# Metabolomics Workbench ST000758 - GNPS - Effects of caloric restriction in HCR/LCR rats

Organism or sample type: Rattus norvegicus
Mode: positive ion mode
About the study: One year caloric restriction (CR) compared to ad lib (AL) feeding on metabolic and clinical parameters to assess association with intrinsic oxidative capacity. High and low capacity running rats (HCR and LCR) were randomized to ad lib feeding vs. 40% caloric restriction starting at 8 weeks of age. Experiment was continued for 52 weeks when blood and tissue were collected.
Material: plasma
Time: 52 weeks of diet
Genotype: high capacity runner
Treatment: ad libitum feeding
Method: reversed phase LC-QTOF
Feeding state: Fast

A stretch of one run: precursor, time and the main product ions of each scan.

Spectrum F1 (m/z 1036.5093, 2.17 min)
pic 119.0852 / 4
pic 133.0634 / 1
pic 263.1268 / 2
pic 307.1177 / 2
pic 397.2010 / 6
pic 411.1793 / 3
pic 531.2740 / 100
pic 547.2695 / 3
pic 548.3008 / 43
pic 1036.5084 / 27

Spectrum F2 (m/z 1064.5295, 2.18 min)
pic 88.1129 / 2
pic 184.0704 / 2
pic 524.3752 / 10
pic 525.3737 / 5
pic 526.3678 / 2
pic 531.2744 / 11
pic 531.3895 / 1
pic 532.3353 / 2
pic 532.3820 / 4
pic 533.3336 / 2
pic 534.3002 / 3
pic 534.3497 / 1
pic 546.3467 / 2
pic 548.3042 / 2
pic 552.4295 / 2
pic 575.3014 / 1
pic 576.3239 / 100
pic 1028.6700 / 2
pic 1056.6237 / 1
pic 1064.5310 / 12

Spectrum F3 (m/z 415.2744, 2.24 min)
pic 98.9773 / 2
pic 119.0842 / 2
pic 159.0002 / 1
pic 295.1948 / 100
pic 313.2046 / 42
pic 331.2140 / 5
pic 355.2180 / 28
pic 373.2278 / 10

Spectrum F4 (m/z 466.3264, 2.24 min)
pic 62.0657 / 2
pic 88.1127 / 1
pic 95.0837 / 1
pic 98.9846 / 4
pic 155.0075 / 2
pic 173.0182 / 2
pic 217.1207 / 1
pic 294.3346 / 2
pic 346.2161 / 13
pic 406.2346 / 1
pic 423.2866 / 10
pic 448.3143 / 18
pic 449.3552 / 1
pic 466.3246 / 100

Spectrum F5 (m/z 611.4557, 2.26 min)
pic 184.0737 / 23
pic 295.1953 / 90
pic 313.2055 / 50
pic 331.2126 / 7
pic 348.1960 / 2
pic 348.2157 / 1
pic 354.2317 / 1
pic 355.0703 / 1
pic 355.2152 / 10
pic 355.2510 / 1
pic 356.0705 / 5
pic 373.2278 / 3
pic 373.2428 / 1
pic 506.3640 / 3
pic 524.3719 / 76
pic 525.8710 / 2
pic 551.4360 / 100
pic 569.4435 / 14
pic 587.4434 / 2

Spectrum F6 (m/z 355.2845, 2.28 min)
pic 98.9764 / 1
pic 295.1952 / 60
pic 296.1950 / 2
pic 296.2132 / 1
pic 313.2057 / 24
pic 331.2134 / 2
pic 338.3263 / 2
pic 355.2811 / 100

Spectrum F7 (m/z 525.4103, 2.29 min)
pic 86.0975 / 3
pic 104.1079 / 11
pic 105.1112 / 3
pic 124.9998 / 5
pic 166.0623 / 1
pic 184.0738 / 100
pic 185.0764 / 33
pic 258.1111 / 1
pic 342.3095 / 4
pic 448.2916 / 2
pic 507.3642 / 33
pic 523.6951 / 3

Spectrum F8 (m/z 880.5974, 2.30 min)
pic 104.1067 / 3
pic 119.0848 / 6
pic 151.0957 / 8
pic 184.0740 / 5
pic 307.1281 / 2
pic 333.2990 / 5
pic 350.3299 / 11
pic 397.2017 / 4
pic 411.1818 / 4
pic 525.3729 / 2
pic 531.2722 / 74
pic 546.3648 / 4
pic 548.2991 / 27
pic 548.3638 / 8
pic 562.3193 / 9
pic 564.3170 / 3
pic 622.3398 / 7
pic 623.3405 / 17
pic 624.3432 / 19
pic 818.5577 / 15
pic 819.5414 / 6
pic 819.5850 / 4
pic 820.5588 / 100
pic 826.5474 / 4
pic 844.5334 / 4
pic 844.5613 / 5
pic 862.5386 / 5
pic 862.5721 / 15

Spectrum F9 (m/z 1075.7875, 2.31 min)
pic 104.1090 / 2
pic 184.0728 / 4
pic 487.2862 / 1
pic 506.3603 / 3
pic 524.3774 / 17
pic 525.3777 / 2
pic 544.3384 / 1
pic 546.3525 / 7
pic 547.3400 / 4
pic 562.3328 / 2
pic 562.8165 / 2
pic 563.3222 / 1
pic 818.5620 / 42
pic 819.0660 / 2
pic 819.5645 / 100
pic 1047.7374 / 25
pic 1067.2252 / 2

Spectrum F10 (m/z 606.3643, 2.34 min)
pic 104.1074 / 9
pic 184.0733 / 1
pic 221.0066 / 1
pic 262.0835 / 1
pic 266.0627 / 2
pic 341.2401 / 1
pic 413.2308 / 1
pic 443.2311 / 1
pic 461.2606 / 1
pic 467.2695 / 1
pic 487.2579 / 1
pic 487.2799 / 2
pic 490.3145 / 3
pic 503.2680 / 1
pic 506.3604 / 4
pic 508.3318 / 3
pic 529.2650 / 1
pic 546.3475 / 16
pic 547.2863 / 3
pic 554.3333 / 7
pic 562.3170 / 2
pic 564.3467 / 2
pic 588.3463 / 1
pic 604.3974 / 1
pic 604.4425 / 1
pic 606.3649 / 100

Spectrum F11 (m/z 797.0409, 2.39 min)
pic 104.1066 / 5
pic 184.0722 / 6
pic 487.2794 / 17
pic 506.3577 / 7
pic 524.3698 / 75
pic 525.3750 / 1
pic 535.3548 / 1
pic 538.3856 / 1
pic 546.3516 / 100
pic 547.3547 / 1
pic 627.4784 / 1
pic 785.4355 / 1
pic 797.0374 / 78

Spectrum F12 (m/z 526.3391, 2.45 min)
pic 86.0975 / 5
pic 104.1078 / 28
pic 105.1105 / 11
pic 106.1128 / 2
pic 124.9999 / 6
pic 184.0736 / 100
pic 185.0766 / 46
pic 186.0778 / 33
pic 342.3094 / 3
pic 343.3123 / 6
pic 449.2952 / 3
pic 506.3586 / 3
pic 508.3671 / 72
pic 524.6912 / 7
